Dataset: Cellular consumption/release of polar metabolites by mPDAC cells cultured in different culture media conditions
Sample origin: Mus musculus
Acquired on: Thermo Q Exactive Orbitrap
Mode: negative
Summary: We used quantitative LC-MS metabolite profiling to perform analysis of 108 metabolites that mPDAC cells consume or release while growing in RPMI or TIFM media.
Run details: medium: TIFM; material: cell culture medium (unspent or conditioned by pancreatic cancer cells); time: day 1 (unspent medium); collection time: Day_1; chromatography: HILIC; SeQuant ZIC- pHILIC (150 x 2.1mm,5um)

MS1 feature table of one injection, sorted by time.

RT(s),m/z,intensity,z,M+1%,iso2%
627,245.159,3.4e4,-,-,-
627,113.000,3.1e4,-,-,-
627,94.774,3.0e4,-,-,-
627,99.419,2.8e4,-,-,-
627,113.812,2.7e4,-,-,-
628,269.129,1.3e5,-,-,-
628,146.057,1.2e5,-,-,-
628,136.100,1.1e5,-,-,-
628,321.144,9.3e4,-,-,-
628,326.161,9.2e4,-,-,-
628,342.083,6.1e4,-,-,-
628,327.164,5.8e4,-,-,-
628,256.743,3.9e4,-,-,-
628,232.030,3.7e4,-,-,-
628,340.997,3.4e4,-,-,-
628,74.221,3.2e4,-,-,-
628,105.986,3.1e4,-,-,-
628,97.989,2.8e4,-,-,-
628,114.057,2.6e4,-,-,-
628,74.223,2.5e4,-,-,-
628,71.795,2.4e4,-,-,-
629,151.045,2.4e5,-,-,-
629,193.047,1.7e5,-,-,-
629,129.040,1.6e5,-,-,-
629,154.052,9.2e4,-,-,-
629,124.041,4.7e4,-,-,-
629,159.419,4.7e4,-,-,-
629,469.733,4.5e4,-,-,-
629,94.990,4.0e4,-,-,-
629,168.752,3.7e4,-,-,-
629,337.066,3.6e4,-,-,-
629,116.048,3.4e4,-,-,-
629,121.235,3.2e4,-,-,-
629,85.211,3.0e4,-,-,-
629,343.127,2.9e4,-,-,-
629,78.090,2.3e4,-,-,-
630,300.051,1.7e5,-,-,-
630,165.051,1.6e5,-,-,-
630,193.066,1.2e5,-,-,-
630,255.068,5.4e4,-,-,-
630,144.031,4.6e4,-,-,-
630,74.226,2.2e4,-,-,-
631,105.937,4.3e4,-,-,-
631,224.251,2.9e4,-,-,-
631,91.023,2.6e4,-,-,-
631,196.072,2.2e4,-,-,-
633,256.022,1.1e5,-,-,-
633,305.081,9.5e4,-,-,-
633,118.034,8.4e4,-,-,-
633,301.068,7.2e4,-,-,-
633,283.099,4.8e4,-,-,-
633,237.871,2.9e4,-,-,-
634,310.098,4.3e4,-,-,-
634,116.026,3.3e4,-,-,-
634,185.966,2.3e4,-,-,-
635,136.049,2.0e5,-,-,-
635,136.029,1.2e5,-,-,-
635,753.664,3.4e4,-,-,-
635,224.240,2.9e4,-,-,-
635,132.071,2.6e4,-,-,-
635,271.330,2.4e4,-,-,-
635,90.031,2.1e4,-,-,-
636,91.051,2.7e5,-,-,-
636,166.083,1.8e5,-,-,-
636,137.042,1.6e5,-,-,-
636,334.972,5.4e4,-,-,-
636,436.059,4.3e4,-,-,-
636,668.004,3.8e4,-,-,-
636,167.059,3.6e4,-,-,-
636,260.986,2.8e4,-,-,-
636,586.767,2.8e4,-,-,-
636,98.803,2.7e4,-,-,-
636,340.748,2.5e4,-,-,-
637,269.083,1.5e5,-,-,-
637,273.097,1.3e5,-,-,-
637,154.013,1.2e5,-,-,-
637,114.021,1.1e5,-,-,-
637,553.724,5.3e4,-,-,-
637,209.061,5.1e4,-,-,-
637,222.065,5.0e4,-,-,-
637,142.052,4.7e4,-,-,-
637,216.014,3.8e4,-,-,-
637,244.967,3.6e4,-,-,-
637,142.918,3.4e4,-,-,-
637,94.968,3.2e4,-,-,-
637,446.086,3.1e4,-,-,-
637,167.009,3.1e4,-,-,-
637,586.761,2.9e4,-,-,-
637,115.962,2.5e4,-,-,-
637,115.958,2.5e4,-,-,-
637,541.275,2.5e4,-,-,-
637,121.884,2.1e4,-,-,-
638,295.079,2.1e5,-,-,-
638,118.034,1.4e5,-,-,-
638,287.052,1.1e5,-,-,-
638,179.031,8.4e4,-,-,-
638,265.070,6.0e4,-,-,-
638,140.244,5.4e4,-,-,-
638,450.099,4.4e4,-,-,-
638,313.047,3.8e4,-,-,-
638,138.017,2.9e4,-,-,-
638,85.193,2.6e4,-,-,-
638,98.806,2.5e4,-,-,-
638,206.199,2.0e4,-,-,-
638,96.133,2.0e4,-,-,-
638,74.212,2.0e4,-,-,-
638,340.569,2.0e4,-,-,-
640,158.027,1.8e5,-,-,-
640,133.028,1.1e5,-,-,-
640,136.053,9.5e4,-,-,-
640,383.976,9.0e4,-,-,-
640,136.035,7.9e4,-,-,-
640,132.040,7.6e4,-,-,-
640,132.023,5.8e4,-,-,-
640,135.032,3.8e4,-,-,-
640,129.057,3.2e4,-,-,-
640,188.423,3.0e4,-,-,-
640,75.037,3.0e4,-,-,-
640,205.874,2.7e4,-,-,-
640,155.718,2.3e4,-,-,-
640,638.239,2.2e4,-,-,-
640,287.176,2.2e4,-,-,-
640,140.835,2.1e4,-,-,-
641,387.989,1.3e5,-,-,-
641,136.059,1.0e5,-,-,-
641,132.045,7.3e4,-,-,-
641,123.038,6.0e4,-,-,-
641,92.632,2.2e4,-,-,-
642,311.011,8.1e4,-,-,-
642,306.997,6.8e4,-,-,-
642,136.064,5.1e4,-,-,-
642,369.064,4.0e4,-,-,-
642,74.994,3.6e4,-,-,-
642,309.008,3.5e4,-,-,-
642,157.052,3.5e4,-,-,-
642,668.558,3.4e4,-,-,-
642,667.053,2.7e4,-,-,-
642,140.073,2.7e4,-,-,-
642,115.967,2.4e4,-,-,-
642,85.251,2.0e4,-,-,-
643,132.035,1.7e5,-,-,-
643,121.039,6.9e4,-,-,-
643,312.008,5.6e4,-,-,-
643,128.046,5.3e4,-,-,-
643,307.995,5.2e4,-,-,-
643,199.956,4.0e4,-,-,-
643,122.026,4.0e4,-,-,-
643,164.985,2.9e4,-,-,-
643,194.006,2.2e4,-,-,-
644,173.039,2.7e5,-,-,-
644,112.041,1.0e5,-,-,-
644,136.031,7.7e4,-,-,-
644,353.152,6.5e4,-,-,-
644,166.016,6.4e4,-,-,-
644,132.018,5.7e4,-,-,-
644,196.040,4.7e4,-,-,-
644,198.020,4.2e4,-,-,-
644,197.042,3.3e4,-,-,-
644,236.046,3.2e4,-,-,-
644,523.369,2.9e4,-,-,-
644,157.125,2.5e4,-,-,-
644,256.238,2.4e4,-,-,-
644,97.422,2.3e4,-,-,-
644,237.872,2.3e4,-,-,-
646,190.020,1.5e5,-,-,-
646,157.015,7.9e4,-,-,-
646,274.106,4.9e4,-,-,-
646,111.021,2.9e4,-,-,-
646,91.031,2.6e4,-,-,-
646,123.990,2.4e4,-,-,-
647,211.077,2.4e5,-,-,-
647,78.960,1.4e5,-,-,-
647,623.138,1.2e5,-,-,-
647,192.020,1.2e5,-,-,-
647,179.059,8.9e4,-,-,-
647,181.038,8.7e4,-,-,-
647,181.054,6.5e4,-,-,-
647,285.021,4.9e4,-,-,-
647,272.885,4.6e4,-,-,-
647,120.982,4.2e4,-,-,-
647,117.058,3.9e4,-,-,-
647,211.028,3.5e4,-,-,-
647,116.960,2.0e4,-,-,-
647,181.024,1.9e4,-,-,-
648,232.012,1.1e5,-,-,-
648,147.024,7.2e4,-,-,-
648,129.015,6.8e4,-,-,-
648,307.103,4.2e4,-,-,-
648,113.050,2.3e4,-,-,-
648,443.049,2.0e4,-,-,-
648,432.990,2.0e4,-,-,-
648,158.588,1.9e4,-,-,-
649,355.013,1.2e5,-,-,-
649,183.051,1.2e5,-,-,-
649,421.068,4.3e4,-,-,-
649,362.999,3.4e4,-,-,-
649,288.008,3.2e4,-,-,-
649,348.993,2.6e4,-,-,-
649,89.044,2.3e4,-,-,-
649,146.692,2.0e4,-,-,-
